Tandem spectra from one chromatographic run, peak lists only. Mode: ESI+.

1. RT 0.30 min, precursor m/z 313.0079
strong (>30%): 170.012 188.023 192.032 197.952 206.034 222.983 295.020
medium (5-30%): 98.976 109.991 113.124 116.986 120.966 128.003 136.931 146.027 148.007 154.942 172.952 181.979 182.781 187.957 189.026 190.963 199.990 215.964 249.956 266.975 270.023 295.963 300.698 313.006
weak (<5%): 109.099 227.165 294.986

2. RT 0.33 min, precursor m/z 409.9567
strong (>30%): 170.012 188.023
medium (5-30%): 104.107 206.033 231.044 232.013 253.001 272.970 311.978 329.989
weak (<5%): 70.065 84.081 98.975 112.920 116.985 130.941 137.045 159.028 172.952 189.026 210.005 232.977 239.994 250.024 267.989 285.999 290.981 294.030 323.018 384.007

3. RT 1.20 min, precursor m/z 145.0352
strong (>30%): 122.019
medium (5-30%): 84.960 97.008 121.966 126.955
weak (<5%): 62.929 72.081 104.008 123.023

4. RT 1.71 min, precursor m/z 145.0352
strong (>30%): 122.019
medium (5-30%): 84.960 97.008 121.966 126.956
weak (<5%): 104.009 145.035

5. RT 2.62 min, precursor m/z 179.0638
strong (>30%): 179.064
medium (5-30%): 119.049 155.975
weak (<5%): 76.022 91.054 102.948 153.141 164.040 174.985

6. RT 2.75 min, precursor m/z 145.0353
strong (>30%): 122.019
medium (5-30%): 84.960 97.007 121.966
weak (<5%): 104.009 140.030

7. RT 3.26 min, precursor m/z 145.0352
strong (>30%): 122.019
medium (5-30%): 84.960 97.008 121.966
weak (<5%): 62.929 78.997 104.009 145.035

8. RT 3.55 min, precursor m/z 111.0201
strong (>30%): 70.942 88.004 97.009
medium (5-30%): 69.934 70.958 77.999 87.004 88.952 88.968 89.002 98.008
weak (<5%): 55.055 56.965 68.049 70.065 78.999 83.061 84.045 90.948 93.070

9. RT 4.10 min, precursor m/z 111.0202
strong (>30%): 88.004 97.010
medium (5-30%): 70.942 70.958 87.004 89.002 98.007
weak (<5%): 69.934 78.999 88.952 88.969

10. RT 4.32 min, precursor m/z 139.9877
strong (>30%): 116.972
medium (5-30%): 56.965 57.935 74.097 98.961
weak (<5%): 67.935 139.988

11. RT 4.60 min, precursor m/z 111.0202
strong (>30%): 88.004 97.010
medium (5-30%): 70.942 70.958 87.004 89.002 98.007
weak (<5%): 69.934 77.999 78.999 88.952 88.968

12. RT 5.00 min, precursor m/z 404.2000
strong (>30%): 344.183 404.203
medium (5-30%): 284.163 345.185
weak (<5%): 103.905 126.076 161.134 220.170

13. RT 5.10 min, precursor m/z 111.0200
strong (>30%): 88.004 97.010
medium (5-30%): 70.942 70.958 87.004 89.002 98.007
weak (<5%): 77.999 78.999 88.952

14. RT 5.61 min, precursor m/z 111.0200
strong (>30%): 88.004 97.010
medium (5-30%): 87.004 89.002 98.007
weak (<5%): 70.942 70.958 77.999 78.999

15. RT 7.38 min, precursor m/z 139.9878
strong (>30%): 116.972
medium (5-30%): 57.935 74.097 98.961 139.988
weak (<5%): 56.965

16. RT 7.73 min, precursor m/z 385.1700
strong (>30%): 174.990 189.006 385.168
medium (5-30%): 131.000 140.984 143.000 155.000 157.016 167.000 169.015 170.995 177.021 182.995 185.011 186.990 191.000 191.037 197.011 201.005 203.021 203.036 205.016 209.010 211.026 215.020 215.038 217.053 219.031 223.026 231.069 237.042 251.057 263.058 275.058 277.073 285.114

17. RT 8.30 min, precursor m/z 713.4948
strong (>30%): 334.164 352.176
medium (5-30%): 242.155 260.164 270.149 288.159 306.170 316.153 335.167 353.181
weak (<5%): 57.070 61.924 65.974 90.977 149.076 199.923 243.139 261.149 298.143 324.325 334.125

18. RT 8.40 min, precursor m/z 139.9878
strong (>30%): 116.972
medium (5-30%): 57.935 74.097 98.961 139.988

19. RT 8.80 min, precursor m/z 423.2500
strong (>30%): 116.972 116.984 158.995 173.011 174.990 177.006 189.005 203.022 341.198 359.209 377.222
medium (5-30%): 131.000 143.000 145.016 153.022 155.036 157.016 167.036 169.052 170.995 181.052 185.010 187.027 191.021 195.067 199.027 209.084 217.038 226.099 229.073 237.115 247.077 382.225 395.233
weak (<5%): 344.917 401.033

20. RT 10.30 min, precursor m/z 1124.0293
strong (>30%): 560.501 586.518
medium (5-30%): 307.206 561.504 587.524 765.190
weak (<5%): 77.910

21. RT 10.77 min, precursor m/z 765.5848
strong (>30%): 765.585
medium (5-30%): 185.043 203.053
weak (<5%): 79.966 100.090 113.877 273.907 411.155

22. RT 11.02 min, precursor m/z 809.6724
strong (>30%): 264.268
medium (5-30%): 252.269 265.272 282.279
weak (<5%): 67.055 69.070 81.070 82.065 91.910 95.085 97.101 109.101 135.116 253.270 275.295

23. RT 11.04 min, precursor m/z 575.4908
strong (>30%): 262.253 290.284
medium (5-30%): 82.065 263.050 263.256 280.264 575.494
weak (<5%): 57.899 81.996 198.935 267.176

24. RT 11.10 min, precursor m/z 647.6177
strong (>30%): 264.268 265.272
medium (5-30%): 89.044 101.073 252.269 447.273 583.451
weak (<5%): 60.004 79.996

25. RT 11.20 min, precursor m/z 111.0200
strong (>30%): 88.004 97.010
medium (5-30%): 70.065 89.002 98.007
weak (<5%): 69.045 93.045

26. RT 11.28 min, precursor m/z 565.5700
strong (>30%): 281.295 282.278 310.310
medium (5-30%): 74.106 102.866 264.268 309.327 311.313 327.337 563.241

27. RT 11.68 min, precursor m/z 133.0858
strong (>30%): 64.928 89.002 89.060
medium (5-30%): 98.007 110.060 117.959 118.967 123.964 133.085

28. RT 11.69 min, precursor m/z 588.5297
strong (>30%): 588.534
weak (<5%): 123.085 158.101 582.024

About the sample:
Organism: Mus musculus
Mass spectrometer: Q Exactive
Preparation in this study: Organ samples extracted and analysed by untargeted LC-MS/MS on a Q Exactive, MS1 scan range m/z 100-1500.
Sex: female
Material: brain
Study: ABX 3D Mouse Plates 22-28
Keywords: 3DMouse
